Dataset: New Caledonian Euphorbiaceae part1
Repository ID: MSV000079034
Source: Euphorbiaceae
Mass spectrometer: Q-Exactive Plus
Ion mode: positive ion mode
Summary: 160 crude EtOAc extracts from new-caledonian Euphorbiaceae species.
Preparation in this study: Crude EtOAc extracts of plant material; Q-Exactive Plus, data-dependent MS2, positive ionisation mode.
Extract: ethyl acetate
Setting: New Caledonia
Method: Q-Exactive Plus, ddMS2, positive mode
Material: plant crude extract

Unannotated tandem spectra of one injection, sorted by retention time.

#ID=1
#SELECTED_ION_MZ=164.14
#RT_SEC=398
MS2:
72.938 (18);
90.948 (7);
99.949 (2);
107.086 (1);
113.964 (67);
115.943 (2);
131.974 (17);
133.954 (1);
164.144 (100)

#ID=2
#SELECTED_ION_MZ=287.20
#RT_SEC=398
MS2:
93.070 (49);
105.070 (80);
107.086 (35);
121.102 (42);
131.086 (33);
145.101 (32);
151.076 (100);
159.117 (46);
187.148 (40);
197.133 (33);
215.144 (41);
235.896 (40);
259.170 (63);
287.201 (54)

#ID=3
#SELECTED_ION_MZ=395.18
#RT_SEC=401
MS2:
57.071 (3);
69.070 (2);
96.081 (2);
98.097 (100);
99.100 (3);
113.964 (3);
135.117 (2);
147.117 (2);
182.154 (17);
294.091 (3);
311.117 (54);
312.121 (4)

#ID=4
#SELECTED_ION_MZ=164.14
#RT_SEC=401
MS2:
71.930 (2);
72.938 (16);
90.948 (6);
99.948 (2);
107.086 (1);
113.964 (63);
115.943 (1);
131.974 (17);
133.954 (2);
135.104 (2);
164.143 (100)

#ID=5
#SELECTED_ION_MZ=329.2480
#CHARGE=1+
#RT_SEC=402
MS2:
81.070 (57);
95.086 (61);
97.102 (51);
105.070 (63);
109.101 (41);
111.117 (47);
119.086 (33);
123.117 (37);
131.086 (100);
145.101 (87);
147.117 (34);
159.117 (44);
175.148 (38);
269.226 (69)

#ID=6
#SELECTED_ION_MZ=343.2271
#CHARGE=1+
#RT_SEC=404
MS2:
95.086 (23);
105.070 (30);
107.086 (21);
119.086 (30);
131.086 (31);
145.101 (82);
149.096 (25);
159.117 (25);
173.132 (94);
199.148 (20);
243.174 (38);
255.211 (46);
283.206 (68);
301.216 (100)

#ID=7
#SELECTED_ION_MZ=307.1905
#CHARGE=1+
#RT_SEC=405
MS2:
55.055 (8);
57.070 (8);
69.070 (32);
83.086 (10);
123.044 (32);
133.065 (10);
147.081 (7);
149.060 (30);
163.075 (38);
167.034 (100);
177.055 (29);
177.091 (12);
191.071 (10);
289.180 (14)

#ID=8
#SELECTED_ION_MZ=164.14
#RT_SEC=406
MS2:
72.938 (19);
90.948 (9);
99.948 (2);
113.964 (74);
115.943 (2);
131.974 (19);
133.953 (2);
135.104 (1);
154.990 (1);
164.143 (100)

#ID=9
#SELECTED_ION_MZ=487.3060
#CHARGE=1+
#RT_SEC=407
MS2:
95.050 (9);
97.065 (9);
109.065 (9);
121.065 (10);
135.080 (13);
145.065 (14);
151.075 (13);
163.075 (100);
185.096 (16);
199.112 (28);
213.128 (9);
227.107 (22);
241.122 (9);
287.128 (91)

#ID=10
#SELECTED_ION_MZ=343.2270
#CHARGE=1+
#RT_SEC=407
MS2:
105.070 (29);
107.086 (23);
109.101 (23);
119.086 (27);
121.101 (27);
131.086 (26);
145.101 (80);
149.096 (28);
159.117 (27);
173.132 (100);
243.174 (39);
255.211 (42);
283.205 (74);
301.216 (84)

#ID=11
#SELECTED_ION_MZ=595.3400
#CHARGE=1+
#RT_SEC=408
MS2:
480.218 (23);
494.232 (5);
495.241 (33);
496.248 (20);
497.253 (3);
511.273 (73);
512.276 (11);
513.255 (6);
513.284 (6);
529.284 (100);
530.287 (14);
531.299 (45);
532.305 (6);
571.328 (7)

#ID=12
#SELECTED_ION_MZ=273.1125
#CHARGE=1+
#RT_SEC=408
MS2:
95.050 (11);
97.065 (14);
121.065 (30);
137.060 (10);
143.086 (9);
149.060 (100);
181.102 (10);
185.096 (17);
199.112 (20);
209.096 (12);
213.091 (11);
227.107 (14);
227.180 (11);
273.112 (29)

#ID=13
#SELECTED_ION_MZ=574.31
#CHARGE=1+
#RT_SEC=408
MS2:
95.011 (12);
189.052 (8);
259.095 (10);
261.074 (10);
329.137 (33);
330.141 (8);
347.146 (55);
355.117 (9);
373.127 (37);
391.136 (34);
455.333 (22);
555.296 (8);
556.287 (8);
574.306 (100)

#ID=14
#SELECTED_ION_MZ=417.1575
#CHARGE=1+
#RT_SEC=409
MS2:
57.071 (1);
81.071 (1);
95.086 (1);
98.097 (23);
99.100 (1);
109.102 (1);
165.055 (3);
166.059 (3);
182.155 (10);
236.011 (4);
336.169 (2);
338.186 (1);
400.134 (1);
417.158 (100)

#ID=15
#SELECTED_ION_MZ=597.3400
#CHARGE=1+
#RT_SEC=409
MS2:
481.221 (13);
482.215 (23);
495.239 (8);
496.244 (23);
497.241 (38);
498.246 (25);
512.277 (42);
513.271 (94);
514.273 (18);
515.284 (8);
530.288 (56);
531.282 (100);
532.299 (33);
533.297 (47)

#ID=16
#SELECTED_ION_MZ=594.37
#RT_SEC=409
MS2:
193.141 (2);
451.260 (3);
461.251 (3);
480.218 (21);
495.243 (31);
496.248 (14);
511.273 (84);
513.295 (7);
529.285 (100);
531.301 (46);
552.311 (3);
570.327 (29);
571.328 (31);
576.423 (2)

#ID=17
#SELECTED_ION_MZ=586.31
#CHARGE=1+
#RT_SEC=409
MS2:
341.136 (8);
385.127 (100);
386.130 (32);
387.131 (2);
586.309 (24)

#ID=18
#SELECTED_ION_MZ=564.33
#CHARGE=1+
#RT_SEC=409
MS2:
57.071 (86);
71.087 (42);
95.050 (38);
95.087 (40);
121.066 (44);
137.061 (40);
147.081 (100);
159.081 (38);
175.077 (58);
185.097 (56);
193.087 (65);
213.093 (58);
231.103 (55);
253.124 (41)

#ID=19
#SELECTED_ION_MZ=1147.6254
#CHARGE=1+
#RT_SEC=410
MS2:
341.138 (4);
385.128 (68);
386.132 (4);
585.307 (100);
586.311 (11)

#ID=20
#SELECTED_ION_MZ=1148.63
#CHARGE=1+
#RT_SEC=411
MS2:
341.137 (4);
385.127 (80);
386.130 (19);
585.305 (100);
586.309 (47);
587.315 (4)

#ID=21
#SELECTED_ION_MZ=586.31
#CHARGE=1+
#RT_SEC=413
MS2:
60.046 (2);
63.966 (16);
63.970 (23);
120.980 (2);
197.167 (2);
248.190 (3);
261.898 (2);
338.829 (3);
341.134 (4);
385.126 (100);
386.129 (36);
431.272 (3);
586.307 (22)

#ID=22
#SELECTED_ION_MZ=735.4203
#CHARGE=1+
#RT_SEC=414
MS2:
122.058 (3);
237.086 (3);
253.079 (5);
371.208 (3);
441.236 (16);
457.231 (100);
458.236 (8);
471.211 (4);
499.242 (3);
513.261 (4);
514.265 (6);
678.349 (3);
679.359 (9);
735.419 (44)

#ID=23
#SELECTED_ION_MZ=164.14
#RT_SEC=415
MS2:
72.938 (21);
90.948 (9);
99.948 (2);
113.964 (82);
115.943 (2);
131.974 (20);
133.954 (2);
140.984 (2);
154.990 (2);
164.143 (100)

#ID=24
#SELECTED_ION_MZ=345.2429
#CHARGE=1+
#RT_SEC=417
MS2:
95.086 (54);
105.070 (100);
107.086 (43);
119.086 (43);
131.086 (66);
133.101 (76);
145.101 (95);
161.133 (58);
171.117 (55);
173.133 (46);
201.164 (53);
239.180 (80);
267.211 (49);
285.221 (50)

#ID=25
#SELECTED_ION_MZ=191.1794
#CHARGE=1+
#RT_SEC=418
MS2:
55.055 (5);
69.070 (24);
81.070 (9);
83.086 (13);
93.070 (20);
95.086 (65);
97.101 (11);
107.086 (35);
109.101 (32);
121.101 (67);
123.117 (7);
135.117 (57);
149.132 (17);
191.179 (100)

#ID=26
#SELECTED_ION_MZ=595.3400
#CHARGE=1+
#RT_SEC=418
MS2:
262.086 (24);
280.096 (22);
294.076 (46);
449.234 (31);
450.243 (21);
451.250 (27);
463.251 (13);
465.267 (69);
467.283 (100);
468.285 (14);
491.257 (16);
511.272 (24);
529.283 (17);
531.299 (35)

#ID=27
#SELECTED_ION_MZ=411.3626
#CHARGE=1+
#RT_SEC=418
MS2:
81.070 (42);
95.086 (90);
107.086 (62);
109.102 (50);
119.086 (27);
121.101 (53);
135.117 (38);
149.133 (63);
161.132 (24);
163.148 (100);
175.148 (34);
177.164 (45);
189.164 (51);
203.180 (45)

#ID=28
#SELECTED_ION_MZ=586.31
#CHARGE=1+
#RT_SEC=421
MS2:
200.068 (8);
200.108 (8);
230.074 (18);
274.072 (9);
385.127 (20);
386.131 (12);
541.279 (9);
586.309 (100)

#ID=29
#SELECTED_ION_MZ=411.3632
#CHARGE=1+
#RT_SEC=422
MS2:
81.070 (39);
95.086 (100);
107.086 (65);
109.101 (50);
119.086 (27);
121.101 (58);
135.117 (43);
149.133 (47);
161.133 (32);
163.148 (85);
175.148 (33);
177.164 (25);
189.164 (41);
203.179 (29)

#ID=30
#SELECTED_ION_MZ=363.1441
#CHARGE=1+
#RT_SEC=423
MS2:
69.034 (51);
95.050 (57);
97.065 (87);
109.065 (64);
137.060 (67);
163.076 (50);
175.076 (60);
177.091 (96);
193.086 (100);
205.086 (57);
213.091 (67);
221.080 (60);
253.122 (68);
299.127 (55)

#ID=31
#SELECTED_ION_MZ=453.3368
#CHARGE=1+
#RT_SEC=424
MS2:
81.070 (100);
95.086 (78);
107.086 (89);
109.101 (66);
119.086 (50);
121.101 (76);
133.101 (85);
135.117 (59);
147.117 (51);
159.117 (57);
175.148 (90);
187.148 (65);
201.164 (99);
295.242 (81)

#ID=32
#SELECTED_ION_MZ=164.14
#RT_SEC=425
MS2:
71.930 (2);
72.938 (22);
90.948 (9);
99.948 (3);
113.964 (83);
115.943 (2);
131.974 (20);
154.990 (2);
164.143 (100)

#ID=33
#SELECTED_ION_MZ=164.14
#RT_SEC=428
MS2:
72.938 (21);
90.948 (9);
99.948 (2);
113.964 (82);
131.974 (21);
133.954 (2);
154.990 (2);
164.143 (100)

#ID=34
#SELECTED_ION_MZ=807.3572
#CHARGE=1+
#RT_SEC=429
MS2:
135.042 (100);
136.045 (3);
247.094 (90);
248.097 (5);
359.146 (19)

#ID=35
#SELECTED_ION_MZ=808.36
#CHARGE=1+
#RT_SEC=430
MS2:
135.042 (100);
136.045 (6);
247.094 (86);
248.098 (16);
359.147 (18);
360.150 (5)

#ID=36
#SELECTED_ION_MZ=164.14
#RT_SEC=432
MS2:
72.938 (24);
90.948 (11);
99.948 (2);
113.964 (93);
115.943 (2);
131.974 (25);
154.990 (2);
164.143 (100)

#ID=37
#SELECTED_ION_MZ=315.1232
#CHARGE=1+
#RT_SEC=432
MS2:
67.055 (4);
90.055 (9);
95.050 (6);
123.044 (6);
135.080 (5);
147.080 (4);
177.091 (4);
203.070 (100);
204.074 (6);
205.086 (12);
227.107 (4);
233.081 (3);
255.102 (8);
269.117 (28)

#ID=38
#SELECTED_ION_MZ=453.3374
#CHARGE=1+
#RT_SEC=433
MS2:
64.043 (39);
81.071 (32);
95.086 (50);
107.086 (50);
109.102 (36);
119.086 (42);
121.101 (48);
133.101 (42);
145.102 (37);
159.117 (31);
175.148 (30);
187.148 (47);
189.164 (100);
201.164 (52)

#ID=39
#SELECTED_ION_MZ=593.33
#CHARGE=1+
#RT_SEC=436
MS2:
309.100 (3);
478.202 (24);
479.205 (3);
492.217 (7);
493.225 (25);
494.233 (14);
509.256 (59);
510.261 (8);
511.239 (12);
527.268 (100);
528.270 (13);
529.283 (45);
530.287 (8);
569.313 (7)

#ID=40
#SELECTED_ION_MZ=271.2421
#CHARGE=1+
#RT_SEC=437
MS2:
81.070 (64);
93.070 (49);
95.086 (67);
107.086 (54);
109.102 (48);
119.086 (45);
121.101 (55);
123.117 (58);
133.101 (62);
135.117 (81);
173.133 (47);
187.148 (83);
215.179 (68);
271.242 (100)

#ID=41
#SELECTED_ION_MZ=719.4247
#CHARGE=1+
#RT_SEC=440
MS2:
57.070 (1);
81.071 (1);
94.027 (2);
95.087 (1);
109.102 (1);
163.049 (1);
173.916 (1);
286.042 (1);
301.178 (1);
370.200 (9);
441.237 (21);
442.240 (1);
603.632 (1);
719.425 (100)

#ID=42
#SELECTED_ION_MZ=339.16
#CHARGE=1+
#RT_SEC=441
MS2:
132.996 (17);
155.017 (15);
159.012 (21);
169.032 (19);
171.012 (23);
172.990 (25);
173.027 (18);
176.986 (57);
187.006 (42);
189.006 (19);
191.001 (100);
201.022 (16);
205.017 (20);
227.038 (20)

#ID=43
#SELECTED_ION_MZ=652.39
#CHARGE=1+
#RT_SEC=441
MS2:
311.162 (52);
312.166 (18);
371.184 (100);
372.187 (39);
373.188 (3);
389.194 (2)

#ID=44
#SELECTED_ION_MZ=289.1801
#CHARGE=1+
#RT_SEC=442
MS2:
55.055 (33);
67.055 (34);
69.071 (45);
81.070 (33);
109.101 (15);
123.044 (47);
149.060 (89);
161.060 (31);
163.075 (100);
175.076 (20);
177.055 (22);
177.091 (19);
191.070 (14);
289.180 (14)

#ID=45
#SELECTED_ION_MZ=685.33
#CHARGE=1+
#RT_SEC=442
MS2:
63.974 (36);
157.016 (29);
171.032 (35);
181.052 (27);
195.068 (33);
223.027 (59);
235.027 (100);
239.021 (26);
249.042 (33);
253.001 (32);
277.074 (25);
317.105 (42);
319.121 (52);
345.100 (58)

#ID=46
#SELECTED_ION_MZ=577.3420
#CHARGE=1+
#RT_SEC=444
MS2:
57.071 (37);
59.050 (100);
64.006 (16);
64.010 (13);
67.055 (12);
71.087 (22);
81.071 (12);
85.102 (15);
95.087 (23);
109.102 (11);
147.082 (13);
177.055 (13);
211.113 (11);
227.108 (10)

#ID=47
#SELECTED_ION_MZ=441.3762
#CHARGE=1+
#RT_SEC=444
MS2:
69.071 (35);
81.071 (56);
95.087 (100);
107.087 (56);
109.102 (73);
121.102 (81);
133.102 (40);
135.118 (57);
137.133 (36);
147.118 (33);
149.133 (38);
175.149 (32);
177.165 (63);
189.165 (34)

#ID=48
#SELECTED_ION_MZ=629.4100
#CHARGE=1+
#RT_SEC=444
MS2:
69.071 (13);
89.061 (83);
123.045 (65);
133.087 (22);
149.061 (21);
163.076 (65);
167.035 (52);
177.056 (14);
177.092 (20);
191.072 (14);
261.188 (19);
271.170 (14);
289.182 (100);
307.193 (26)

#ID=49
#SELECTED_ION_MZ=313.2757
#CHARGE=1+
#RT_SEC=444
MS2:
55.055 (8);
57.035 (27);
57.071 (100);
67.055 (14);
69.071 (17);
71.087 (73);
81.071 (24);
83.087 (19);
85.102 (43);
89.061 (6);
95.087 (38);
97.102 (12);
109.102 (18);
313.277 (10)

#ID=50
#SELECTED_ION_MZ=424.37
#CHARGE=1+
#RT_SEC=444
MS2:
81.071 (51);
95.086 (100);
107.086 (59);
109.102 (76);
119.086 (36);
121.102 (70);
123.118 (35);
133.102 (46);
135.118 (53);
147.118 (46);
149.133 (36);
161.133 (46);
189.165 (51);
203.181 (46)

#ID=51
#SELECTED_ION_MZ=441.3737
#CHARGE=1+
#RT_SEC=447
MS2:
64.094 (24);
69.071 (32);
81.070 (54);
83.086 (22);
95.086 (100);
107.086 (41);
109.101 (68);
121.101 (58);
123.117 (47);
133.101 (25);
135.117 (43);
137.133 (50);
147.117 (27);
149.133 (29)

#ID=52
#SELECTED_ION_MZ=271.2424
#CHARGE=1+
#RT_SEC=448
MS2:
69.071 (53);
81.070 (68);
93.070 (35);
95.086 (82);
105.070 (97);
107.086 (42);
109.102 (61);
119.086 (49);
121.102 (38);
135.117 (42);
137.133 (69);
161.133 (36);
215.180 (38);
271.242 (100)

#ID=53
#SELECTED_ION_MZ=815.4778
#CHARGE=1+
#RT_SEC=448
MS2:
185.043 (3);
203.053 (15);
269.063 (6);
329.085 (7);
407.349 (2);
431.117 (12);
449.127 (22);
449.363 (3);
569.404 (100);
570.407 (17);
695.436 (4);
815.477 (73)

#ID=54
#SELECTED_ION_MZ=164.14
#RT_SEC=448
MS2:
72.938 (22);
90.948 (8);
99.948 (2);
107.086 (3);
113.964 (83);
115.943 (2);
131.975 (20);
154.990 (2);
164.144 (100)

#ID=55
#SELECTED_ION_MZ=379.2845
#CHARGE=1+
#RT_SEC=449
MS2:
55.055 (15);
67.055 (81);
69.070 (30);
79.055 (20);
81.070 (100);
83.086 (18);
91.055 (12);
93.070 (28);
95.086 (98);
107.086 (16);
109.101 (48);
121.101 (18);
123.117 (20);
133.101 (13)

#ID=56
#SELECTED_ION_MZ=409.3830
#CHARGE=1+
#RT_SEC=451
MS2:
69.070 (40);
81.070 (59);
83.086 (22);
95.086 (100);
107.086 (37);
109.102 (65);
121.101 (43);
123.117 (44);
135.117 (35);
137.133 (44);
149.132 (34);
161.132 (28);
163.148 (27);
191.180 (27)

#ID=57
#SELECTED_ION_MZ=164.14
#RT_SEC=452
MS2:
72.938 (20);
90.948 (8);
99.949 (2);
113.964 (76);
115.944 (2);
131.975 (20);
133.954 (2);
154.991 (2);
164.144 (100)

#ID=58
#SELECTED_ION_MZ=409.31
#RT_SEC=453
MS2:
69.071 (62);
81.071 (54);
83.087 (37);
95.087 (100);
107.087 (36);
109.102 (77);
121.102 (48);
123.118 (40);
135.118 (37);
137.133 (38);
149.133 (37);
161.134 (32);
163.149 (32);
229.160 (36)

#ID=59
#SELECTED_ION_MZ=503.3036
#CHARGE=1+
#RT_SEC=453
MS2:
57.071 (100);
67.055 (26);
69.071 (30);
71.086 (83);
81.071 (37);
83.086 (12);
85.102 (43);
95.086 (61);
109.102 (33);
142.078 (20);
145.102 (14);
157.102 (29);
185.097 (25);
203.108 (12)

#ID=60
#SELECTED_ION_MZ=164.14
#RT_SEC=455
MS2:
64.094 (2);
72.938 (21);
90.948 (8);
99.948 (2);
107.086 (2);
113.964 (75);
115.943 (2);
131.974 (19);
133.954 (2);
154.990 (2);
164.143 (100)

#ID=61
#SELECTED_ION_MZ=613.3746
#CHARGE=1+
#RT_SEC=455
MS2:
67.055 (66);
81.070 (88);
95.050 (84);
95.086 (61);
109.065 (70);
121.065 (63);
137.060 (84);
149.060 (91);
151.075 (57);
159.081 (53);
161.060 (56);
185.097 (61);
199.112 (96);
227.107 (100)

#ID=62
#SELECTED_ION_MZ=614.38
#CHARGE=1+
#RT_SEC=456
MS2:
67.055 (88);
81.070 (81);
95.050 (96);
95.086 (63);
105.070 (56);
109.065 (80);
121.065 (73);
137.060 (73);
149.060 (100);
151.076 (60);
157.101 (55);
185.096 (65);
199.112 (98);
227.107 (85)

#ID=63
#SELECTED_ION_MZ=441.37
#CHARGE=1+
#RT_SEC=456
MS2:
81.070 (60);
95.086 (100);
107.086 (47);
109.102 (72);
119.086 (36);
121.101 (91);
123.117 (41);
133.101 (51);
135.117 (66);
147.117 (38);
161.133 (40);
175.148 (37);
191.179 (42);
381.279 (50)

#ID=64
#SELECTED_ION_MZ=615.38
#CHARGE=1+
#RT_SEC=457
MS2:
67.055 (83);
81.071 (94);
89.060 (94);
95.050 (100);
95.086 (60);
105.070 (60);
109.065 (81);
121.065 (67);
137.060 (76);
143.086 (60);
149.060 (85);
185.097 (60);
199.112 (80);
227.107 (65)

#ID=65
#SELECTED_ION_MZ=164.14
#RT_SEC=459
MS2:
72.938 (27);
90.949 (11);
99.949 (3);
107.086 (3);
113.964 (100);
115.944 (3);
131.975 (23);
133.954 (3);
154.991 (2)

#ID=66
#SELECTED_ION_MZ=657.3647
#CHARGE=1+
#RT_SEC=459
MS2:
57.071 (40);
71.086 (25);
83.086 (23);
85.102 (21);
89.060 (47);
301.107 (23);
317.141 (14);
339.120 (43);
357.133 (100);
383.112 (36);
401.122 (34);
595.361 (53);
639.354 (66);
657.357 (59)

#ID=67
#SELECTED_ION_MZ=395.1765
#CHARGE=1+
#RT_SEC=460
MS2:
57.071 (4);
64.008 (5);
69.071 (5);
81.071 (4);
83.086 (3);
95.086 (5);
98.097 (100);
107.086 (3);
109.102 (3);
133.102 (2);
182.155 (16);
311.118 (52);
312.121 (3);
395.176 (3)

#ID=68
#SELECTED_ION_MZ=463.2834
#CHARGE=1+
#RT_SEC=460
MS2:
64.005 (6);
64.009 (4);
131.047 (6);
355.225 (90);
356.229 (10);
463.283 (100)

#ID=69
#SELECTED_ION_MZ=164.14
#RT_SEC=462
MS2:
63.997 (2);
72.938 (22);
90.948 (8);
99.948 (2);
107.086 (2);
113.964 (80);
115.943 (2);
131.974 (19);
154.990 (2);
164.144 (100)

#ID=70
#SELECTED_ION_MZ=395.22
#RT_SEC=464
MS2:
69.071 (9);
98.097 (100);
116.972 (11);
116.985 (7);
145.016 (7);
158.995 (10);
173.011 (18);
174.990 (19);
177.006 (14);
182.154 (18);
185.011 (6);
189.006 (21);
203.021 (6);
311.118 (58)

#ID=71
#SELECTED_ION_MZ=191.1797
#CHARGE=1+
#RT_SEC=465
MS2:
55.055 (7);
69.071 (24);
81.070 (12);
83.086 (14);
93.070 (17);
95.086 (66);
97.102 (9);
107.086 (33);
109.102 (31);
121.101 (68);
123.117 (7);
135.117 (55);
149.133 (13);
191.180 (100)

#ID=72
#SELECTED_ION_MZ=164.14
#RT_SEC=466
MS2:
72.938 (25);
90.948 (9);
99.948 (3);
107.086 (2);
113.964 (90);
115.943 (3);
131.974 (20);
133.954 (2);
140.985 (2);
154.990 (2);
164.144 (100)

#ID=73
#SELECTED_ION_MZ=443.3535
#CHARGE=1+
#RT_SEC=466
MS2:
81.070 (21);
83.050 (13);
95.086 (23);
97.065 (100);
107.086 (17);
109.065 (99);
109.102 (19);
119.086 (11);
121.102 (14);
123.081 (13);
133.101 (13);
135.117 (11);
147.117 (12);
383.294 (19)

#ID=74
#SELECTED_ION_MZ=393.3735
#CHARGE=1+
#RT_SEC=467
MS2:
55.055 (43);
57.071 (54);
67.055 (28);
69.071 (100);
71.086 (45);
81.070 (52);
83.086 (87);
85.102 (17);
95.086 (59);
97.102 (76);
109.101 (33);
111.117 (27);
121.101 (16);
123.117 (15)

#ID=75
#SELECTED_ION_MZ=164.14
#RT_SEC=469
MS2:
72.938 (24);
90.948 (8);
99.948 (2);
113.964 (88);
115.943 (2);
131.974 (19);
133.954 (2);
140.984 (2);
154.990 (2);
164.144 (100)

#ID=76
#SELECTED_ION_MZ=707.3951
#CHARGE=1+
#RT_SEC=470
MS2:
95.086 (2);
307.168 (7);
381.206 (6);
393.205 (8);
649.389 (100);
650.392 (16);
677.384 (13);
678.385 (2);
707.393 (25)

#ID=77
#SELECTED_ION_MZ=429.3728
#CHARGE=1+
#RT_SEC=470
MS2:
57.071 (15);
69.071 (28);
81.071 (24);
83.086 (20);
95.086 (29);
97.065 (100);
107.086 (15);
109.065 (95);
109.102 (25);
121.102 (14);
123.081 (13);
163.149 (17);
165.091 (25);
311.295 (13)

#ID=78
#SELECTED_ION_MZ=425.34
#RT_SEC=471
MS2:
69.071 (40);
81.071 (53);
95.086 (100);
107.086 (51);
109.102 (67);
121.102 (51);
123.117 (39);
133.101 (23);
135.117 (42);
137.133 (61);
147.117 (26);
149.133 (36);
161.133 (25);
163.148 (24)

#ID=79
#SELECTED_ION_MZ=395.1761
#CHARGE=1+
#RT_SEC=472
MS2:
57.071 (5);
69.071 (7);
81.071 (3);
95.086 (4);
98.097 (100);
99.100 (2);
109.102 (3);
173.011 (3);
174.990 (4);
182.154 (17);
189.006 (4);
311.118 (56);
312.121 (4);
395.175 (3)

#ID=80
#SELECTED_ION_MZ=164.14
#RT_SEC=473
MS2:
72.938 (27);
90.948 (10);
99.949 (2);
113.964 (99);
115.943 (3);
131.975 (24);
133.954 (2);
164.144 (100)

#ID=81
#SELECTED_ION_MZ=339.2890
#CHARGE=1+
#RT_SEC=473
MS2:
55.055 (51);
57.034 (40);
57.071 (50);
67.055 (38);
69.071 (100);
81.071 (60);
83.086 (79);
93.071 (28);
95.086 (58);
97.102 (51);
109.102 (39);
121.102 (40);
189.006 (33);
339.288 (75)

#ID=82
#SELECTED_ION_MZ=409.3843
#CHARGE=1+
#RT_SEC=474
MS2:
69.071 (36);
81.071 (60);
95.086 (100);
107.086 (37);
109.102 (73);
121.102 (45);
123.117 (49);
135.117 (46);
137.133 (40);
149.133 (50);
161.133 (28);
163.148 (35);
189.164 (27);
191.180 (40)

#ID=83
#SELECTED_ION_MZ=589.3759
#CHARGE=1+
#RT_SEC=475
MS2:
95.050 (95);
109.065 (62);
121.065 (71);
137.060 (63);
143.086 (48);
149.060 (81);
151.076 (51);
157.102 (54);
163.076 (44);
171.117 (45);
185.096 (60);
199.112 (100);
227.107 (88);
273.113 (46)

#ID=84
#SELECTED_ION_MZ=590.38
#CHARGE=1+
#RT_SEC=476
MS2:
57.071 (47);
81.071 (48);
95.050 (98);
109.065 (80);
121.065 (70);
137.060 (74);
149.060 (91);
151.076 (60);
157.102 (56);
161.060 (50);
163.076 (52);
185.096 (59);
199.112 (100);
227.107 (86)

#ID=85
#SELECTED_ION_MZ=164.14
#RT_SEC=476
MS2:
64.048 (2);
72.938 (22);
90.948 (7);
99.949 (2);
113.964 (79);
115.943 (2);
131.975 (18);
133.954 (2);
164.144 (100)

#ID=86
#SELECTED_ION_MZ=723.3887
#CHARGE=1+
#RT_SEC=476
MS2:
81.071 (3);
95.086 (3);
367.189 (100);
368.193 (8);
393.204 (2);
395.184 (50);
396.188 (4);
397.199 (3);
665.384 (14);
693.374 (4);
723.388 (44)

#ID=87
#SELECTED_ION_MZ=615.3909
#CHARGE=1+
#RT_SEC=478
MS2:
67.055 (55);
81.071 (59);
95.050 (100);
109.065 (77);
121.065 (68);
137.060 (80);
149.060 (98);
151.076 (56);
157.101 (58);
163.076 (59);
171.117 (54);
185.096 (66);
199.112 (96);
227.107 (81)

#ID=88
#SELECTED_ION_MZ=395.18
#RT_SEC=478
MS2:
57.071 (5);
64.086 (3);
69.071 (5);
81.071 (6);
95.086 (5);
98.097 (100);
109.102 (3);
133.102 (4);
145.101 (4);
147.117 (4);
159.117 (5);
182.154 (18);
311.118 (55);
312.121 (3)

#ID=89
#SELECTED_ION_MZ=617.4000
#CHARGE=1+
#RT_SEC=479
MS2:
67.055 (52);
81.071 (59);
93.070 (53);
95.050 (100);
95.086 (51);
109.065 (60);
121.065 (67);
137.060 (75);
149.060 (79);
157.102 (52);
185.096 (57);
199.112 (73);
227.107 (60);
228.110 (51)

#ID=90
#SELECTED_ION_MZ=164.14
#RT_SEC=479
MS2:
63.974 (2);
72.938 (16);
89.940 (1);
90.948 (6);
99.949 (2);
113.964 (61);
115.943 (2);
122.072 (2);
131.974 (14);
133.954 (1);
135.104 (1);
154.990 (1);
164.144 (100)

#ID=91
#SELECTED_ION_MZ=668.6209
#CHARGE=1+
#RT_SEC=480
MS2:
57.071 (6);
60.045 (36);
63.899 (5);
69.071 (4);
74.061 (4);
81.071 (6);
83.086 (5);
95.086 (6);
97.102 (4);
280.265 (4);
283.264 (100);
284.267 (6);
311.295 (96);
312.299 (8)
